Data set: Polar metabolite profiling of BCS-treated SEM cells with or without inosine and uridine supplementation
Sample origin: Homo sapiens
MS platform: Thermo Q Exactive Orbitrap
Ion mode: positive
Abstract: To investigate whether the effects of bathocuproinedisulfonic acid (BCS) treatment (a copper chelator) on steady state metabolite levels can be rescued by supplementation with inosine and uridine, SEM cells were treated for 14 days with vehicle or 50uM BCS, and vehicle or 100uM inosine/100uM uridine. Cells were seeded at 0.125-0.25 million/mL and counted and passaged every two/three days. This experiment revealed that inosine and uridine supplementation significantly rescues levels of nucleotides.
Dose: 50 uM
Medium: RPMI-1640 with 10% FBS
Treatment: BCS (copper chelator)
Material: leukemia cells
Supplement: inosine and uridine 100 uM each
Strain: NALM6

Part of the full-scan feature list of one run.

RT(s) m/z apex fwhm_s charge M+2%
668 618.573 8.6e4 13 - -
668 844.434 6.2e4 28 - -
668 823.427 6.1e4 9 - -
668 305.268 5.8e4 13 - -
668 681.482 4.7e4 19 - -
669 429.087 2.1e5 20 1 -
669 340.027 1.0e5 36 - -
669 202.071 7.5e4 13 - -
669 570.457 6.9e4 135 - -
669 455.021 6.7e4 7 - -
669 419.113 6.4e4 14 - -
670 433.039 2.5e5 14 - -
670 409.077 1.9e5 24 - -
670 188.116 1.2e5 14 - -
670 747.100 7.7e4 8 - -
670 333.021 7.3e4 9 - -
670 271.054 6.8e4 6 - -
670 72.044 5.9e4 161 - -
670 448.232 4.8e4 7 - -
671 245.077 6.5e5 13 1 -
671 444.379 4.9e5 316 - -
671 249.072 4.8e5 13 - -
671 427.087 3.7e5 19 - -
671 412.389 1.7e5 180 - -
671 518.257 8.0e4 214 - -
671 164.920 7.1e4 5 - -
671 813.683 5.8e4 29 - -
671 117.102 5.4e4 8 - -
671 165.018 4.9e4 14 - -
671 285.069 4.9e4 11 - -
672 410.073 6.3e5 29 1 -
672 204.154 1.4e5 22 - -
672 449.337 1.0e5 95 - -
672 170.081 6.0e4 34 - -
672 299.013 5.4e4 6 - -
672 206.066 5.2e4 8 - -
672 268.104 5.0e4 7 - -
672 262.888 4.7e4 5 - -
673 259.021 2.0e5 14 - -
673 183.029 1.6e5 21 - -
673 142.938 1.5e5 13 - -
673 274.055 1.4e5 15 - -
673 375.223 8.1e4 12 - -
675 312.092 3.5e5 19 - -
675 411.113 1.1e5 27 - -
675 384.295 6.5e4 126 - -
675 277.032 6.0e4 7 - -
676 212.105 6.7e4 8 - -
676 112.087 5.0e4 11 - -
677 823.595 1.1e5 25 - -
677 506.257 7.6e4 82 - -
677 746.604 5.7e4 11 - -
677 163.148 5.6e4 16 - -
677 242.066 4.9e4 6 - -
678 277.055 1.8e5 21 - -
678 621.940 1.3e5 16 - -
678 528.941 9.0e4 19 - -
678 157.170 6.7e4 62 - -
678 328.109 6.2e4 137 - -
678 155.081 5.8e4 16 - -
678 409.097 4.9e4 21 - -
679 444.031 9.1e5 24 1 -
679 365.082 4.4e5 18 1 -
679 212.106 6.5e4 12 - -
679 568.094 6.3e4 20 - -
679 155.010 5.6e4 79 - -
679 191.066 5.5e4 14 - -
679 118.065 5.4e4 18 - -
679 368.315 5.2e4 22 - -
679 213.094 4.7e4 29 - -
680 990.915 1.5e5 12 - -
680 564.997 1.1e5 14 - -
680 486.109 8.3e4 15 - -
680 458.307 7.8e4 88 - -
680 716.981 6.7e4 8 - -
680 189.196 6.7e4 32 - -
680 160.133 6.3e4 13 - -
680 117.102 5.9e4 150 - -
680 274.274 5.2e4 19 - -
680 118.091 5.1e4 27 - -
682 523.972 6.1e5 16 1 16
682 97.029 1.8e5 19 - -
682 97.027 1.4e5 16 - -
682 405.007 1.3e5 22 - -
682 524.955 1.2e5 15 - -
682 528.926 1.1e5 19 - -
682 466.013 7.1e4 19 - -
682 522.932 6.7e4 12 - -
682 289.980 6.6e4 14 - -
682 337.329 5.6e4 13 - -
682 294.115 5.4e4 25 - -
682 207.061 5.0e4 11 - -
683 215.016 5.5e5 18 - -
683 389.032 5.0e5 20 - -
683 297.056 2.2e5 14 - -
683 176.995 1.4e5 14 - -
683 352.087 1.0e5 24 - -
683 335.060 9.8e4 32 - -
683 698.971 7.2e4 11 - -
683 314.964 6.9e4 15 - -
683 604.922 6.8e4 15 - -
683 97.991 6.3e4 26 - -
683 228.232 5.4e4 34 - -
683 214.071 5.3e4 9 - -
683 403.118 4.7e4 22 - -
684 317.049 6.3e5 27 1 -
684 310.008 3.1e5 16 - -
684 292.982 2.5e5 15 - -
684 256.030 1.5e5 18 - -
684 331.007 6.9e4 11 - -
684 383.217 6.5e4 39 - -
684 254.084 5.3e4 26 - -
685 824.970 1.8e5 13 - -
685 846.944 1.7e5 14 - -
685 417.969 1.4e5 19 - -
685 358.367 6.9e4 44 - -
685 416.985 6.6e4 14 - -
685 299.039 6.0e4 14 - -
685 196.060 5.2e4 28 - -
686 993.305 7.9e4 19 - -
686 340.018 7.6e4 18 - -
686 569.953 7.2e4 19 - -
686 390.035 7.1e4 18 - -
686 370.097 6.4e4 19 - -
686 246.061 5.7e4 13 - -
686 365.049 5.2e4 7 - -
688 264.071 3.0e5 15 - -
688 356.082 1.6e5 72 - -
688 309.165 7.5e4 40 - -
688 868.926 6.8e4 13 - -
688 205.155 6.7e4 25 - -
688 439.938 6.0e4 17 - -
688 618.574 5.7e4 8 - -
689 363.066 1.7e5 15 - -
689 152.056 1.6e5 33 - -
689 702.980 1.1e5 12 - -
689 203.062 5.4e4 150 - -
689 378.958 5.3e4 9 - -
690 400.969 1.4e5 22 - -
690 680.998 1.3e5 12 - -
690 127.039 1.1e5 24 - -
690 155.082 6.3e4 7 - -
691 362.985 6.6e5 22 - -
691 109.028 6.0e4 9 - -
692 606.084 5.2e5 14 1 -
692 357.042 1.8e5 33 - -
692 384.966 1.5e5 38 - -
692 269.029 1.3e5 24 - -
692 482.934 6.9e4 27 - -
693 207.005 8.7e4 14 - -
693 524.125 5.4e4 13 - -
693 256.227 5.4e4 41 - -
695 168.066 6.4e4 13 - -
695 628.065 5.5e4 11 - -
695 241.154 4.9e4 12 - -
696 621.442 5.3e5 80 - -
696 440.962 8.6e4 35 - -
696 163.079 6.9e4 85 - -
696 147.080 6.7e4 138 - -
696 393.290 5.3e4 32 - -
696 268.103 5.0e4 8 - -
696 103.058 4.7e4 13 - -
697 710.219 5.9e5 66 - -
697 181.090 9.7e4 74 - -
697 455.102 6.6e4 44 - -
697 322.295 5.6e4 35 - -
697 153.091 5.4e4 53 - -
697 209.077 5.4e4 17 - -
697 124.039 5.2e4 41 - -
697 212.087 4.9e4 9 - -
698 112.050 1.0e5 8 - -
698 152.034 6.5e4 14 - -
698 426.966 6.2e4 28 - -
698 142.086 6.1e4 141 - -
698 422.092 4.8e4 8 - -
698 112.087 4.8e4 12 - -
701 621.192 3.4e5 37 - -
701 506.960 2.6e5 24 - -
701 149.064 4.9e4 32 - -
702 546.988 2.1e5 16 - -
702 371.013 8.9e4 15 - -
702 294.115 6.5e4 63 - -
702 310.310 6.2e4 136 - -
702 212.105 5.4e4 15 - -
702 118.065 4.6e4 67 - -
703 266.050 9.0e5 15 - -
703 378.066 6.6e5 20 1 -
703 621.317 4.3e5 79 - -
703 353.003 1.3e5 20 - -
703 112.051 9.9e4 22 - -
703 522.988 9.0e4 18 - -
703 220.647 6.6e4 24 - -
703 271.226 6.5e4 61 - -
703 232.093 6.1e4 21 - -
703 333.044 5.6e4 16 - -
703 358.367 4.8e4 15 - -
704 505.960 9.0e5 20 - -
704 383.021 5.9e5 21 1 -
704 249.024 5.7e5 15 1 -
704 621.568 3.6e5 18 - -
704 369.249 2.6e5 39 1 -
704 320.061 2.2e5 18 - -
704 710.506 2.1e5 46 - -
704 286.979 1.7e5 15 - -
704 398.995 1.5e5 20 - -
704 464.081 9.4e4 11 - -
704 710.791 8.1e4 40 - -
704 488.124 7.0e4 22 - -
704 342.043 5.7e4 9 - -
704 233.027 5.6e4 12 - -
704 161.165 5.2e4 96 - -
704 353.324 4.9e4 12 - -
704 337.329 4.8e4 40 - -
705 271.006 2.8e5 15 - -
705 382.078 1.8e5 21 - -
705 507.962 1.3e5 20 - -
705 618.573 6.4e4 9 - -
705 706.654 5.9e4 14 - -
705 502.244 5.2e4 33 - -
705 448.232 5.1e4 33 - -
706 710.076 9.3e5 60 - -
706 709.933 9.2e5 83 - -
706 433.039 1.1e5 38 - -
706 267.054 7.9e4 14 - -
706 254.084 6.3e4 39 - -
706 440.103 5.5e4 18 - -
706 560.126 5.0e4 9 - -
708 400.088 8.1e5 15 1 -
708 710.363 3.7e5 77 - -
708 828.423 3.5e5 40 - -
708 263.087 2.5e5 14 - -
708 399.092 2.2e5 15 - -
708 405.044 1.7e5 14 - -
708 712.217 7.3e4 9 - -
708 427.026 6.5e4 8 - -
708 381.082 5.4e4 8 - -
709 306.093 9.4e5 13 1 -
709 185.128 1.4e5 34 - -
709 823.762 9.2e4 26 - -
709 823.929 6.0e4 22 - -
709 344.048 5.4e4 7 - -
709 274.274 5.0e4 125 - -
709 97.028 4.8e4 6 - -
710 828.590 2.6e5 26 - -
710 328.074 1.8e5 13 - -
710 169.086 6.3e4 26 - -
711 828.256 4.9e5 32 - -
711 993.907 1.7e5 34 - -
711 302.243 1.6e5 231 - -
711 823.595 1.5e5 7 - -
711 827.754 1.5e5 29 - -
711 527.941 9.1e4 24 - -
711 137.071 5.0e4 43 - -
712 993.506 2.3e5 25 - -
712 215.081 1.4e5 33 - -
712 823.260 5.9e4 9 - -
712 994.307 5.5e4 11 - -
713 994.107 8.7e4 50 - -
713 250.038 8.3e4 34 - -
713 438.220 6.3e4 138 - -
713 320.001 5.2e4 13 - -
713 360.055 5.1e4 11 - -
715 396.394 1.1e5 103 - -
715 259.939 5.9e4 20 - -
715 164.128 5.4e4 11 - -
715 429.289 5.3e4 34 - -
715 218.987 4.8e4 7 - -
715 481.101 4.8e4 11 - -
716 407.042 7.3e5 16 1 -
716 827.922 4.1e5 32 - -
716 423.017 1.1e5 20 - -
717 176.139 3.8e5 29 - -
717 993.305 1.6e5 31 - -
717 321.045 1.1e5 54 - -
717 206.055 1.1e5 28 - -
717 284.991 9.6e4 22 - -
717 831.751 6.4e4 19 - -
717 314.963 5.8e4 20 - -
717 443.304 5.8e4 113 - -
718 828.756 1.4e5 22 - -
718 345.050 1.1e5 19 - -
718 304.023 1.1e5 21 - -
718 181.991 8.5e4 27 - -
718 463.071 8.1e4 25 - -
718 327.032 4.8e4 12 - -
719 243.965 3.7e5 22 - -
719 480.098 2.2e5 19 - -
719 446.081 5.9e4 6 - -
719 425.287 5.0e4 19 - -
721 828.089 4.6e5 35 - -
721 367.050 1.1e5 21 - -
721 823.428 8.0e4 20 - -
721 343.027 5.7e4 19 - -
722 993.706 1.8e5 48 - -
722 485.053 9.8e4 20 - -
722 230.027 7.2e4 56 - -
722 172.116 6.5e4 99 - -
722 353.324 5.1e4 8 - -
722 212.106 4.9e4 57 - -
723 828.924 8.2e4 20 - -
723 435.076 7.3e4 50 - -
723 250.051 5.8e4 32 - -
723 89.107 5.6e4 27 - -
723 269.211 5.0e4 22 - -
724 286.248 1.3e5 85 - -
724 831.919 8.6e4 25 - -
724 129.139 7.4e4 34 - -
724 464.940 6.5e4 20 - -
724 280.100 5.4e4 41 - -
724 142.948 5.1e4 26 - -
724 365.105 4.9e4 15 - -
725 334.076 1.7e5 12 - -
725 475.069 7.6e4 27 - -
725 498.109 7.0e4 30 - -
725 241.154 5.4e4 40 - -
726 340.027 8.6e4 58 - -
728 164.085 1.7e5 112 - -
728 286.055 1.2e5 12 - -
728 503.064 9.6e4 19 - -
728 214.032 6.3e4 35 - -
728 103.058 5.6e4 112 - -
728 189.196 4.6e4 61 - -
729 409.058 8.3e4 15 - -
729 262.888 5.9e4 27 - -
729 167.107 4.9e4 8 - -
729 250.092 4.6e4 14 - -
730 709.647 3.1e5 52 1 -
730 445.098 1.0e5 18 - -
730 536.007 7.2e4 27 - -
730 406.145 7.0e4 11 - -
730 453.087 6.8e4 25 - -
730 164.091 6.3e4 111 - -
730 357.249 6.1e4 22 - -
730 138.076 5.8e4 101 - -
731 446.094 3.7e5 17 1 -
731 451.050 9.0e4 17 - -
731 473.032 7.0e4 17 - -
731 463.120 5.5e4 11 - -
731 411.057 4.7e4 9 - -
732 709.790 5.9e5 92 - -
732 377.011 6.0e4 13 - -
734 621.693 2.1e5 38 - -
734 168.066 5.0e4 56 - -
734 429.087 4.7e4 13 - -
735 339.055 2.2e5 15 - -
735 70.065 1.1e5 25 - -
735 157.074 8.4e4 82 - -
735 617.696 6.5e4 7 - -
736 115.087 4.9e5 20 - -
736 184.108 9.0e4 105 - -
736 232.093 7.0e4 104 - -
736 191.139 6.7e4 21 - -
737 386.092 6.3e4 13 - -
738 243.158 2.7e5 21 2 -
738 621.067 1.7e5 15 - -
738 322.295 5.2e4 114 - -
738 256.227 5.2e4 34 - -
738 353.324 4.8e4 9 - -
738 413.392 4.5e4 11 - -
739 385.037 1.3e5 20 - -
739 144.138 5.6e4 68 - -
741 933.723 1.1e5 14 - -
741 506.257 5.7e4 37 - -
741 130.123 4.8e4 131 - -
742 712.076 5.4e4 6 - -
742 583.963 5.4e4 15 - -
742 371.196 4.7e4 18 - -
743 152.057 3.1e5 20 - -
743 363.055 2.8e5 15 - -
743 933.834 1.2e5 27 - -
743 567.963 9.0e4 18 - -
743 345.044 8.0e4 14 - -
743 401.011 7.4e4 15 - -
743 97.991 6.0e4 48 - -
743 561.948 5.6e4 12 - -
743 124.039 5.4e4 105 - -
743 75.100 4.6e4 13 - -
744 563.977 3.5e5 21 1 17
744 380.082 1.3e5 15 - -
744 621.818 1.1e5 26 - -
744 621.943 9.4e4 21 - -
744 351.055 8.0e4 21 - -
744 152.053 6.3e4 15 - -
744 227.212 5.3e4 121 - -
745 586.993 7.2e5 18 1 18
745 562.993 2.5e5 19 - -
745 988.941 9.3e4 13 - -
745 643.935 8.4e4 19 - -
745 470.113 6.4e4 46 - -
745 383.217 4.7e4 19 - -
745 213.123 4.6e4 40 - -
747 399.100 4.1e5 12 1 -
747 255.097 4.1e5 71 1 -
747 988.586 2.1e5 7 - -
747 435.171 1.6e5 12 - -
747 567.947 1.4e5 24 1 -
747 933.610 1.2e5 13 - -
748 74.096 7.3e5 199 - -
748 347.071 3.3e5 13 - -
748 988.824 1.6e5 17 - -
